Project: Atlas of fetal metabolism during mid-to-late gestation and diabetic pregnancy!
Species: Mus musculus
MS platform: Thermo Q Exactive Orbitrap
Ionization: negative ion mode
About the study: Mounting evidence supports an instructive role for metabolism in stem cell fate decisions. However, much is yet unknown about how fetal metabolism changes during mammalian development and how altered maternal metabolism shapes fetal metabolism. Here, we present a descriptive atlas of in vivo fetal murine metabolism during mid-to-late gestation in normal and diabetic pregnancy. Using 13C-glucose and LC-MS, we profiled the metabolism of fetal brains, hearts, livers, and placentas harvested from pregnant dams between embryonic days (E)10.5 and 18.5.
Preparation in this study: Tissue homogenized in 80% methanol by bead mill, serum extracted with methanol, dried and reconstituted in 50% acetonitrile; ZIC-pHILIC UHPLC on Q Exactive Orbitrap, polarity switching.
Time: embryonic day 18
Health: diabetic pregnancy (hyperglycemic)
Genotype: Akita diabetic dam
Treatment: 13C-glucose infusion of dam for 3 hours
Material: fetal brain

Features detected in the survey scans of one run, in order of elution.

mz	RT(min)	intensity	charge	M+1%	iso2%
440.0068	12.37	8.9e4	1	21	-
196.0601	12.37	7.3e4	-	-	-
71.2378	12.37	7.1e4	-	-	-
324.0749	12.37	6.6e4	1	29	-
380.0279	12.37	6.6e4	-	-	-
398.0380	12.37	5.8e4	-	-	-
723.0426	12.37	5.7e4	-	-	-
501.0154	12.37	4.5e4	-	-	-
150.5208	12.37	4.1e4	-	-	-
184.9511	12.37	3.8e4	-	-	-
535.9937	12.37	3.5e4	-	-	-
362.0172	12.37	3.4e4	-	-	-
687.0707	12.37	3.0e4	-	-	-
346.0573	12.37	2.8e4	-	-	-
129.0274	12.37	2.8e4	-	-	-
446.0165	12.37	2.5e4	-	-	-
579.9883	12.37	2.5e4	-	-	-
75.5128	12.37	2.0e4	-	-	-
478.0040	12.37	1.9e4	-	-	-
143.0111	12.37	1.7e4	-	-	-
127.0750	12.37	1.5e4	-	-	-
745.0234	12.37	1.4e4	-	-	-
328.0462	12.37	1.4e4	-	-	-
107.0487	12.37	1.2e4	-	-	-
137.0230	12.37	1.1e4	-	-	-
221.1172	12.37	1.1e4	-	-	-
319.9949	12.42	1.8e5	-	-	-
182.9893	12.42	1.3e5	-	-	-
531.1482	12.42	9.7e4	1	25	-
320.0359	12.42	7.8e4	-	-	-
364.0127	12.42	7.1e4	1	34	-
115.0022	12.42	6.8e4	-	-	-
319.9828	12.42	5.5e4	-	-	-
362.0297	12.42	4.2e4	-	-	-
185.0276	12.42	3.8e4	-	-	-
360.0415	12.42	2.5e4	-	-	-
86.0232	12.42	2.2e4	-	-	-
523.9928	12.42	2.1e4	-	-	-
366.0007	12.42	1.5e4	-	-	-
401.9702	12.42	1.3e4	-	-	-
172.0237	12.42	1.1e4	-	-	-
386.0070	12.48	5.6e4	-	-	-
815.2416	12.48	5.2e4	-	-	-
379.9887	12.48	3.8e4	-	-	-
837.2233	12.48	3.6e4	-	-	-
557.9758	12.48	1.8e4	-	-	-
103.0134	12.48	1.5e4	-	-	-
184.9477	12.48	1.3e4	-	-	-
269.2479	12.48	1.1e4	-	-	-
494.1724	12.53	1.9e5	1	20	-
516.1554	12.53	1.3e5	1	19	-
182.9293	12.53	4.7e4	-	-	-
592.1491	12.53	2.8e4	-	-	-
173.0425	12.53	2.4e4	-	-	-
385.9944	12.53	2.2e4	-	-	-
94.9814	12.53	1.7e4	-	-	-
705.2596	12.53	1.4e4	-	-	-
281.2479	12.53	1.1e4	-	-	-
272.8825	12.58	1.1e5	-	-	-
538.1377	12.58	6.7e4	-	-	-
668.2837	12.58	4.0e4	-	-	-
182.9466	12.58	3.3e4	-	-	-
690.2666	12.58	3.0e4	-	-	-
173.0944	12.58	2.8e4	-	-	-
173.1274	12.58	2.3e4	-	-	-
173.0804	12.58	2.1e4	-	-	-
560.1190	12.58	1.6e4	-	-	-
195.0499	12.58	1.3e4	-	-	-
408.8983	12.58	1.2e4	-	-	-
335.9010	12.58	1.1e4	-	-	-
174.0394	12.58	1.1e4	-	-	-
195.9046	12.64	1.2e5	-	-	-
271.0807	12.64	7.6e4	-	-	-
319.0624	12.64	5.7e4	-	-	-
192.9103	12.64	4.1e4	-	-	-
182.9444	12.64	4.0e4	-	-	-
336.8974	12.64	3.8e4	-	-	-
411.0885	12.64	2.9e4	-	-	-
341.1907	12.64	2.7e4	-	-	-
445.1914	12.64	2.3e4	-	-	-
290.8931	12.64	2.1e4	-	-	-
173.1179	12.64	1.7e4	-	-	-
350.8593	12.64	1.7e4	-	-	-
138.9861	12.64	1.5e4	-	-	-
184.9424	12.64	1.4e4	-	-	-
173.1131	12.64	1.2e4	-	-	-
184.9944	12.64	1.2e4	-	-	-
274.8792	12.64	1.1e4	-	-	-
369.1966	12.69	1.7e5	1	14	-
347.2149	12.69	1.3e5	1	15	-
229.0609	12.69	8.0e4	-	-	-
178.0585	12.69	7.2e4	-	-	-
174.1006	12.69	6.4e4	-	-	-
384.1912	12.69	5.9e4	1	18	-
257.0860	12.69	5.7e4	-	-	-
391.1788	12.69	4.4e4	-	-	-
211.0590	12.69	3.8e4	-	-	-
182.9810	12.69	3.7e4	-	-	-
362.1469	12.69	3.4e4	-	-	-
521.3258	12.69	3.2e4	-	-	-
